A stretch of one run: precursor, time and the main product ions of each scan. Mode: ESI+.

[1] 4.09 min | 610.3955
#Ion m/z	Abund
156.135	27
199.098	26
210.150	43
310.166	16
311.172	13
312.181	100
313.185	21
315.191	15
326.200	29
439.269	14

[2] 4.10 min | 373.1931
#Ion m/z	Abund
136.034	6
207.097	6
275.202	6
291.167	6
293.209	100
294.213	17
295.192	18
322.163	5
333.680	6
340.160	8

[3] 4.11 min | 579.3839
#Ion m/z	Abund
291.163	85
293.213	17
307.182	41
309.173	100
310.175	25
327.183	43
345.196	12
543.366	21
561.378	21
579.390	49

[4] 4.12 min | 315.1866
#Ion m/z	Abund
101.967	9
147.090	10
149.054	10
239.097	12
257.120	12
262.167	11
271.116	11
276.089	10
313.234	12
315.191	100

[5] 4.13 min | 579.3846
#Ion m/z	Abund
291.163	74
292.167	18
293.209	37
307.187	40
309.173	100
327.185	61
328.186	16
543.372	16
561.381	34
579.391	76

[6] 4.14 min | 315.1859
#Ion m/z	Abund
145.105	9
162.973	9
171.125	9
171.978	11
213.174	9
233.145	10
235.142	9
290.699	9
299.197	9
315.191	100

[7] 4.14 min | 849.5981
#Ion m/z	Abund
291.163	38
292.167	8
309.172	79
310.176	20
315.190	11
327.183	60
328.185	9
579.392	100
580.395	36
581.386	17

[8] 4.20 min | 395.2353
#Ion m/z	Abund
223.986	25
291.161	64
292.167	47
293.211	50
294.207	39
309.174	79
315.186	23
327.184	100
328.184	22
393.258	24

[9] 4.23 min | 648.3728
#Ion m/z	Abund
156.136	16
210.150	78
224.163	18
253.067	100
254.071	16
255.082	25
366.151	84
367.157	19
368.165	21
493.252	24

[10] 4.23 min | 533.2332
#Ion m/z	Abund
133.099	9
152.070	9
219.100	9
242.171	13
275.157	9
333.206	10
363.238	11
437.199	9
515.234	9
533.241	100

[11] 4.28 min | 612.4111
#Ion m/z	Abund
156.137	15
290.207	11
301.249	19
312.181	100
313.177	48
314.185	15
326.168	18
326.199	27
327.193	13
343.141	16

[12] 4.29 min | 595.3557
#Ion m/z	Abund
305.129	18
307.134	100
308.136	44
309.173	19
315.187	23
324.192	17
325.143	61
326.151	19
559.348	49
560.339	18

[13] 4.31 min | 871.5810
#Ion m/z	Abund
315.190	28
351.170	9
565.341	9
583.362	14
599.345	8
600.404	9
601.373	100
602.377	33
603.375	9
607.396	9

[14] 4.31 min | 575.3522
#Ion m/z	Abund
291.163	91
293.209	26
307.187	24
308.203	14
309.175	100
323.149	17
327.183	56
345.192	22
561.376	59
562.380	11

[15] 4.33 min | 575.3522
#Ion m/z	Abund
289.182	15
291.163	62
293.211	23
307.190	43
309.173	100
323.161	20
327.182	42
345.191	12
543.366	15
561.387	34

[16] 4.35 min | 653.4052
#Ion m/z	Abund
210.150	33
239.093	36
255.086	75
257.096	54
291.169	62
309.173	27
479.263	51
650.404	100
651.393	92
653.412	34

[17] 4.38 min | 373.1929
#Ion m/z	Abund
171.180	9
197.041	7
226.130	8
240.987	9
293.205	100
294.209	20
325.145	9
339.021	8
343.197	7
371.089	11

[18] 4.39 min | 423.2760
#Ion m/z	Abund
173.044	70
194.085	88
202.147	65
233.042	77
288.923	67
291.160	77
309.182	100
317.043	73
327.191	80
421.262	69

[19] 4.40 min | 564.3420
#Ion m/z	Abund
291.158	8
293.209	100
294.211	16
295.211	14
355.678	9
415.243	9
484.735	9
503.470	8
561.349	13
564.350	32

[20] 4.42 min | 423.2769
#Ion m/z	Abund
129.068	6
139.070	7
182.090	6
194.133	7
309.210	17
318.139	7
327.209	7
345.211	7
355.232	9
423.282	100

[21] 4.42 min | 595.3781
#Ion m/z	Abund
224.168	19
239.096	24
257.102	19
275.115	27
291.165	34
309.203	100
310.163	66
310.211	29
327.198	24
491.302	22

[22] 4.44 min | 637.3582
#Ion m/z	Abund
182.155	6
210.144	9
239.089	23
240.094	6
352.171	15
379.172	10
397.183	25
634.403	72
635.404	41
637.367	100

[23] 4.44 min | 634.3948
#Ion m/z	Abund
210.149	36
239.089	67
350.151	8
352.173	30
379.172	21
397.181	56
398.184	13
479.273	12
632.385	21
634.403	100

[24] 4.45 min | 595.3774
#Ion m/z	Abund
155.073	14
210.147	23
239.096	13
275.116	19
291.166	21
307.158	16
309.201	100
310.167	41
311.215	13
343.174	27

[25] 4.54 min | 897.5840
#Ion m/z	Abund
239.096	74
257.106	74
275.118	40
307.158	42
325.168	69
343.180	32
439.236	20
507.298	31
611.384	100
612.385	36

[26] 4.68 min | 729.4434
#Ion m/z	Abund
235.129	39
309.204	100
310.207	22
323.195	12
383.219	76
384.220	17
441.293	11
443.239	98
444.248	35
461.241	13

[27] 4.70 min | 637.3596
#Ion m/z	Abund
239.088	49
307.161	22
325.168	21
343.180	24
369.177	18
379.172	19
397.182	75
634.402	100
635.407	44
637.366	96

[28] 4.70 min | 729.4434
#Ion m/z	Abund
207.099	9
309.203	73
310.206	23
323.196	16
383.217	70
384.223	21
443.238	100
444.243	37
445.242	8
461.251	15

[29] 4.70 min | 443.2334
#Ion m/z	Abund
137.093	25
155.107	19
233.188	21
251.200	100
252.203	43
269.211	50
325.169	25
383.220	19
423.310	27
441.320	38

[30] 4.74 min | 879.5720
#Ion m/z	Abund
307.158	65
313.175	49
325.169	95
326.173	24
343.178	64
479.266	26
575.361	24
593.371	100
594.375	28
595.375	20

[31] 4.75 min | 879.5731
#Ion m/z	Abund
307.158	51
313.177	41
325.169	100
326.172	18
343.180	63
479.269	20
507.294	15
575.361	16
593.371	64
594.375	26

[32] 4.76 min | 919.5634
#Ion m/z	Abund
229.076	35
307.159	44
313.176	51
331.184	50
347.157	35
501.253	45
633.365	100
637.372	46
639.379	45
789.988	54

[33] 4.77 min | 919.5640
#Ion m/z	Abund
313.173	43
347.157	39
433.185	48
501.247	29
633.366	100
635.384	29
637.368	91
639.377	95
677.963	33
789.987	58

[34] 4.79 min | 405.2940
#Ion m/z	Abund
181.055	19
207.101	38
229.068	15
248.090	18
257.106	29
309.203	100
343.175	22
389.297	32
390.309	14
405.299	26

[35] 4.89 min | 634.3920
#Ion m/z	Abund
210.149	26
237.072	16
239.090	20
347.167	11
368.174	11
379.171	42
397.183	100
398.188	15
619.350	17
632.389	30

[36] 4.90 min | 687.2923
#Ion m/z	Abund
211.068	23
257.107	33
307.157	41
325.166	38
343.181	30
402.710	17
479.268	17
575.368	25
585.266	18
687.301	100

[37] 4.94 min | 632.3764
#Ion m/z	Abund
210.149	37
237.071	47
239.089	73
250.147	33
352.172	53
355.264	31
379.172	47
397.178	46
492.252	47
632.385	100

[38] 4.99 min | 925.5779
#Ion m/z	Abund
257.105	6
325.166	6
331.183	8
353.170	7
611.359	6
619.358	6
639.381	14
640.385	7
922.012	100
923.012	34

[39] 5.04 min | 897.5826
#Ion m/z	Abund
211.063	64
229.075	56
239.095	43
257.107	59
275.115	46
307.157	67
325.168	100
343.178	40
611.383	99
612.386	52

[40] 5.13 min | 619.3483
#Ion m/z	Abund
210.146	20
211.147	17
229.083	23
237.070	17
313.169	16
331.185	100
332.187	38
335.223	21
379.172	43
619.354	88

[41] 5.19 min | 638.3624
#Ion m/z	Abund
253.071	63
283.114	58
350.170	48
379.160	43
397.193	53
497.766	40
619.358	67
634.410	72
635.346	86
638.367	100

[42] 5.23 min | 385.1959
#Ion m/z	Abund
181.052	13
207.102	15
235.130	26
239.103	12
274.121	11
308.227	15
309.203	100
310.211	24
325.163	11
325.188	11

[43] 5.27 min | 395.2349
#Ion m/z	Abund
125.063	4
149.100	4
251.240	5
319.230	5
353.058	6
357.133	4
377.234	15
393.206	5
393.237	6
395.241	100

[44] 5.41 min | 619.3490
#Ion m/z	Abund
168.099	14
210.147	23
211.148	20
266.100	15
331.186	20
379.173	38
381.178	13
616.347	30
617.353	21
619.352	100

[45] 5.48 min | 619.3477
#Ion m/z	Abund
96.877	18
139.058	18
210.152	34
211.151	27
379.169	88
489.307	18
492.259	18
544.074	17
616.358	100
617.359	26

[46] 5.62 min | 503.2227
#Ion m/z	Abund
232.140	65
248.076	55
263.164	55
280.061	61
336.097	55
347.151	56
349.998	100
426.991	69
429.020	61
501.380	58

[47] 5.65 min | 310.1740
#Ion m/z	Abund
121.061	58
138.901	53
149.094	64
207.097	80
214.920	49
223.825	53
235.132	63
291.196	66
308.211	100
308.298	90

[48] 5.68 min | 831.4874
#Ion m/z	Abund
324.672	10
325.214	10
367.223	64
368.228	42
427.245	100
428.246	32
429.257	17
716.534	9
827.963	10
831.499	14

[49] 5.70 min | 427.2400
#Ion m/z	Abund
367.225	100
368.227	23
427.246	45

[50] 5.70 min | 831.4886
#Ion m/z	Abund
201.155	5
307.205	5
367.225	100
368.226	30
368.979	5
369.229	8
427.245	90
428.249	18
428.322	4
429.253	13

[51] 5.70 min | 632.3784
#Ion m/z	Abund
155.071	10
210.152	24
237.073	29
260.119	15
310.179	13
315.188	13
335.220	16
350.157	17
364.172	11
632.386	100

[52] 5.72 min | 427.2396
#Ion m/z	Abund
346.151	4
367.224	100
368.226	28
369.233	5
427.245	59

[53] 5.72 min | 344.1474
#Ion m/z	Abund
267.214	4
272.199	10
285.227	6
308.174	100
309.177	16
310.172	19
344.150	6

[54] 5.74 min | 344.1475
#Ion m/z	Abund
272.200	8
308.176	100
309.180	17
310.173	25
311.175	4
344.150	6

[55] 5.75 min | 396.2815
#Ion m/z	Abund
102.027	7
104.062	7
200.151	9
273.189	7
303.775	8
307.154	10
321.237	8
325.228	8
394.335	10
396.287	100

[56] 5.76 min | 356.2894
#Ion m/z	Abund
76.894	9
105.070	42
122.095	22
132.832	8
209.179	8
218.198	9
260.205	14
286.149	9
328.888	9
356.294	100

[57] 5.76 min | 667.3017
#Ion m/z	Abund
272.197	25
273.201	8
308.175	92
309.178	18
310.174	33
344.152	100
345.154	22
346.150	58
347.151	13
348.145	8

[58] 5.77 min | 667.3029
#Ion m/z	Abund
272.197	19
308.174	100
309.177	16
310.174	32
311.173	7
344.152	82
345.154	15
346.148	50
347.151	18
348.146	13

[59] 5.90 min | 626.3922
#Ion m/z	Abund
210.118	29
210.148	100
211.154	25
224.165	67
225.160	29
254.134	27
390.194	31
477.282	26
513.694	25
592.398	56

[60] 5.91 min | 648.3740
#Ion m/z	Abund
182.152	7
222.140	6
224.160	8
250.146	7
253.066	18
278.183	7
380.169	8
405.277	6
646.349	11
648.381	100

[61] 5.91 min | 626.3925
#Ion m/z	Abund
210.149	100
224.162	87
253.069	32
323.194	69
355.255	37
366.155	46
417.265	34
477.293	35
592.395	58
593.387	34

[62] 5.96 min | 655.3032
#Ion m/z	Abund
312.161	12
325.131	12
333.143	12
493.238	16
581.070	15
595.168	12
627.288	20
653.272	15
653.411	15
655.309	100

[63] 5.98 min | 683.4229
#Ion m/z	Abund
101.004	70
156.141	71
199.133	67
335.118	66
363.310	100
566.377	75
569.893	69
597.243	66
597.369	69
609.804	66

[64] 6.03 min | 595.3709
#Ion m/z	Abund
210.148	100
224.166	23
263.164	26
275.120	32
281.095	28
298.126	23
304.990	25
375.141	25
529.966	25
539.183	25

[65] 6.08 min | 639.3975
#Ion m/z	Abund
156.149	58
257.107	63
262.109	58
301.158	51
308.168	53
310.199	70
337.243	58
361.236	56
471.242	55
637.376	100

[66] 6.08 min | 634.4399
#Ion m/z	Abund
182.156	29
194.162	25
239.086	27
275.198	28
319.223	34
389.225	26
610.147	33
632.327	27
632.386	100
634.442	57

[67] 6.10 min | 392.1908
#Ion m/z	Abund
139.036	8
142.090	4
232.219	4
257.104	4
353.197	4
356.291	6
376.290	5
380.872	5
390.257	9
392.196	100

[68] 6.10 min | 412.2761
#Ion m/z	Abund
185.082	15
198.091	28
254.996	13
268.165	15
268.267	24
275.109	14
297.205	27
337.233	24
394.270	15
412.282	100

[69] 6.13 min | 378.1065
#Ion m/z	Abund
177.182	8
185.078	8
191.113	7
301.149	9
306.158	44
308.151	13
342.137	100
343.136	9
344.135	46
345.135	12

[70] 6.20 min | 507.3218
#Ion m/z	Abund
211.065	5
232.092	4
328.892	4
334.296	3
381.195	5
409.673	4
421.211	4
431.256	4
441.467	4
507.329	100

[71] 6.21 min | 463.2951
#Ion m/z	Abund
151.048	9
181.028	9
208.992	9
219.094	21
257.113	8
269.932	8
275.130	10
337.162	9
377.206	9
463.301	100

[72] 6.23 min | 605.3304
#Ion m/z	Abund
210.152	27
224.157	33
268.170	24
337.250	26
365.159	100
366.156	29
370.039	25
474.202	26
517.250	29
602.377	25

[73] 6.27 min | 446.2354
#Ion m/z	Abund
111.077	32
188.984	34
276.105	35
284.891	32
338.190	38
363.916	36
371.188	32
378.293	51
406.255	100
431.297	32

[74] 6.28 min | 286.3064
#Ion m/z	Abund
228.092	9
267.072	9
267.105	18
267.206	8
275.110	8
276.114	100
276.298	10
277.110	10
284.167	9
286.311	32

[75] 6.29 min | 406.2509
#Ion m/z	Abund
151.104	5
276.192	6
277.111	4
283.938	5
304.224	6
320.108	4
361.308	5
369.254	4
404.237	13
406.256	100

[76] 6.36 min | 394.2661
#Ion m/z	Abund
100.078	9
107.084	8
207.095	8
278.887	8
283.147	8
324.148	7
346.204	8
353.204	11
392.192	13
394.269	100

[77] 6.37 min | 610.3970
#Ion m/z	Abund
210.148	100
211.153	13
221.080	7
224.165	32
352.222	9
398.662	8
401.264	24
409.282	8
444.453	7
466.381	7

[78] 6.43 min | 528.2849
#Ion m/z	Abund
183.083	24
205.074	33
265.093	100
299.154	26
300.149	30
376.177	29
388.175	40
389.188	44
468.262	37
526.276	25

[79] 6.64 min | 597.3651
#Ion m/z	Abund
108.962	7
138.896	9
152.070	14
210.148	100
211.150	25
224.162	15
307.965	6
357.136	6
595.318	6
595.388	13

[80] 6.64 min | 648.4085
#Ion m/z	Abund
210.145	4
262.142	18
294.164	5
362.198	5
366.188	4
376.208	21
408.236	16
521.319	5
617.403	5
648.417	100

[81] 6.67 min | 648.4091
#Ion m/z	Abund
210.157	25
248.123	39
253.107	40
262.141	53
263.146	35
376.209	75
377.212	31
408.238	100
489.289	24
646.351	26

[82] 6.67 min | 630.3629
#Ion m/z	Abund
210.148	96
211.148	47
253.068	100
366.151	86
367.165	62
390.189	65
392.245	41
477.291	62
494.249	45
627.281	43

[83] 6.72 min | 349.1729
#Ion m/z	Abund
154.094	52
173.131	50
220.941	52
264.234	59
270.307	94
292.027	53
301.168	88
329.166	62
347.157	78
347.253	100

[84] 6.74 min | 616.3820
#Ion m/z	Abund
210.148	33
232.130	19
246.149	18
250.145	22
265.104	17
376.203	28
377.213	20
379.173	100
380.178	18
616.389	55

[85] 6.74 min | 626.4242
#Ion m/z	Abund
152.067	15
182.160	13
210.149	100
211.152	14
224.164	26
225.169	18
253.062	10
326.205	11
366.147	11
372.257	11

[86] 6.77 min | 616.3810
#Ion m/z	Abund
210.148	28
224.163	18
232.138	17
262.141	22
376.211	40
379.173	100
380.180	28
489.295	20
492.255	24
614.374	19

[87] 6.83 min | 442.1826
#Ion m/z	Abund
370.235	4
406.211	100
407.214	25
408.210	39
409.212	8
442.189	31

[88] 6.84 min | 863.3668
#Ion m/z	Abund
370.237	11
371.237	11
406.211	100
407.213	26
408.208	43
409.210	12
442.187	91
443.192	30
444.186	79
445.191	17

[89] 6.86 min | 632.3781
#Ion m/z	Abund
210.150	10
224.168	8
253.069	7
255.084	14
256.085	6
368.166	20
495.270	13
496.274	7
630.372	22
632.387	100

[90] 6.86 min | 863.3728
#Ion m/z	Abund
370.236	9
406.212	100
407.216	24
408.210	39
409.217	9
442.188	90
443.189	23
444.183	54
445.193	12
446.179	14

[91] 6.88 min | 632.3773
#Ion m/z	Abund
210.146	28
253.065	29
255.084	68
256.086	31
350.157	25
355.256	24
368.164	29
380.165	26
495.259	32
630.372	100

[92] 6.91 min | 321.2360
#Ion m/z	Abund
121.067	4
220.935	5
222.120	4
233.118	4
235.943	4
237.189	5
249.140	4
285.278	5
319.222	10
321.240	100

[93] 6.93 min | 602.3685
#Ion m/z	Abund
179.108	21
196.145	17
228.155	16
263.149	22
351.186	20
376.205	38
394.872	19
475.275	100
476.283	51
537.502	18

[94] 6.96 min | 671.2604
#Ion m/z	Abund
374.267	100
375.271	14
469.182	15
510.176	13
520.212	11
540.264	16
567.254	17
593.240	14
653.256	17
655.262	15

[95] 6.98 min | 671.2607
#Ion m/z	Abund
374.269	17
483.193	7
522.229	11
567.263	12
584.263	14
585.266	7
593.231	10
612.251	9
653.257	17
671.270	100

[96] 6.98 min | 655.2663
#Ion m/z	Abund
478.196	13
491.215	11
520.209	12
521.221	16
577.242	42
578.247	27
579.247	11
595.246	11
637.256	14
655.273	100

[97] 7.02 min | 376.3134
#Ion m/z	Abund
173.133	2
197.958	2
263.209	3
272.328	2
278.139	2
285.113	2
317.379	2
363.775	2
374.266	33
376.318	100

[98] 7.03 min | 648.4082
#Ion m/z	Abund
210.149	19
246.109	27
248.126	31
262.140	17
362.196	13
394.219	20
406.216	23
407.225	17
408.233	20
646.400	100

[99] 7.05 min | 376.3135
#Ion m/z	Abund
167.072	2
237.186	2
250.111	2
254.077	2
259.111	2
269.086	2
297.322	2
364.747	2
374.266	18
376.319	100

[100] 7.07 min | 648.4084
#Ion m/z	Abund
206.118	6
246.110	11
248.125	13
249.127	6
253.103	6
348.177	7
406.221	8
475.274	7
646.402	73
648.416	100

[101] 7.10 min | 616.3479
#Ion m/z	Abund
182.153	31
210.150	16
232.127	22
262.146	22
291.176	20
334.128	15
376.170	100
377.175	27
377.234	15
378.242	14

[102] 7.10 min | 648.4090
#Ion m/z	Abund
210.152	17
246.110	38
248.123	28
249.123	24
253.103	38
348.176	33
394.220	20
406.218	27
475.282	26
646.401	100

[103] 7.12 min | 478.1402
#Ion m/z	Abund
404.193	7
405.189	5
440.172	100
441.173	14
442.172	53
443.169	10
444.170	9
461.300	5
475.337	6
476.143	14

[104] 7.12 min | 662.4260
#Ion m/z	Abund
262.139	24
267.119	7
308.181	7
376.209	15
380.204	8
381.199	8
422.253	39
489.292	8
535.334	10
662.435	100

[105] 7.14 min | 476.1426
#Ion m/z	Abund
296.047	6
404.198	13
424.972	7
440.173	100
441.176	32
442.172	57
443.180	15
444.168	7
473.337	9
474.287	9

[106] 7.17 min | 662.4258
#Ion m/z	Abund
262.141	20
267.116	5
308.182	4
376.209	24
380.205	5
422.251	16
423.254	4
489.295	5
535.336	7
662.435	100

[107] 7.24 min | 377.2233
#Ion m/z	Abund
91.055	100
143.107	98
144.085	72
145.950	92
146.070	75
232.929	85
283.851	85
303.161	75
339.698	83
349.434	77

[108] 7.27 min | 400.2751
#Ion m/z	Abund
139.098	72
181.049	63
197.046	58
232.097	72
243.235	71
258.903	62
268.264	81
270.268	73
313.181	60
398.267	100

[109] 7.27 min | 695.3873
#Ion m/z	Abund
215.087	26
235.137	34
265.143	30
279.154	32
326.197	27
392.314	37
404.657	27
436.380	30
439.228	100
521.327	29

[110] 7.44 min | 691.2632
#Ion m/z	Abund
374.290	10
439.229	9
473.183	8
517.226	9
518.228	9
550.251	8
617.236	21
618.241	11
661.265	12
691.272	100

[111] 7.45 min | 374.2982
#Ion m/z	Abund
134.962	3
135.085	3
141.053	3
157.912	3
188.057	3
207.977	3
251.180	3
275.212	3
323.195	3
374.302	100

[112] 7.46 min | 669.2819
#Ion m/z	Abund
491.203	10
503.203	15
577.240	56
578.248	39
579.261	12
605.243	12
636.292	12
651.277	40
652.274	22
669.291	100

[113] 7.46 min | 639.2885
#Ion m/z	Abund
210.150	72
211.153	24
224.163	19
396.116	31
398.113	37
432.270	100
433.276	18
523.216	17
525.208	15
639.296	88

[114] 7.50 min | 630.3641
#Ion m/z	Abund
182.152	4
210.147	6
232.134	4
250.139	4
266.097	9
276.122	4
377.242	5
390.189	18
391.190	4
630.372	100

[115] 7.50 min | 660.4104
#Ion m/z	Abund
210.149	13
260.126	31
262.139	14
376.207	12
420.233	21
421.240	8
422.245	7
533.312	10
535.334	7
660.418	100

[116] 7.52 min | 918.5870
#Ion m/z	Abund
615.395	17
620.394	27
648.381	23
660.406	17
677.976	21
704.415	30
774.497	18
789.988	46
844.528	50
918.600	100

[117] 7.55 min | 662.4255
#Ion m/z	Abund
210.148	19
220.133	7
260.128	7
262.143	10
267.120	6
376.205	13
420.238	7
422.251	13
660.418	51
662.434	100

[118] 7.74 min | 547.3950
#Ion m/z	Abund
293.178	56
294.183	17
311.189	100
312.193	19
329.200	48
330.203	9
336.150	8
475.262	35
545.383	11
547.400	30

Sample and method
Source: Cyanobacteria
Acquired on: maXis
Preparation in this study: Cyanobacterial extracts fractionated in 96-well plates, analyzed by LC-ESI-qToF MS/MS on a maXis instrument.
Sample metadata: method: LC-ESI-qToF MS/MS, maXis
Dataset: Cyanobacteria
Accession: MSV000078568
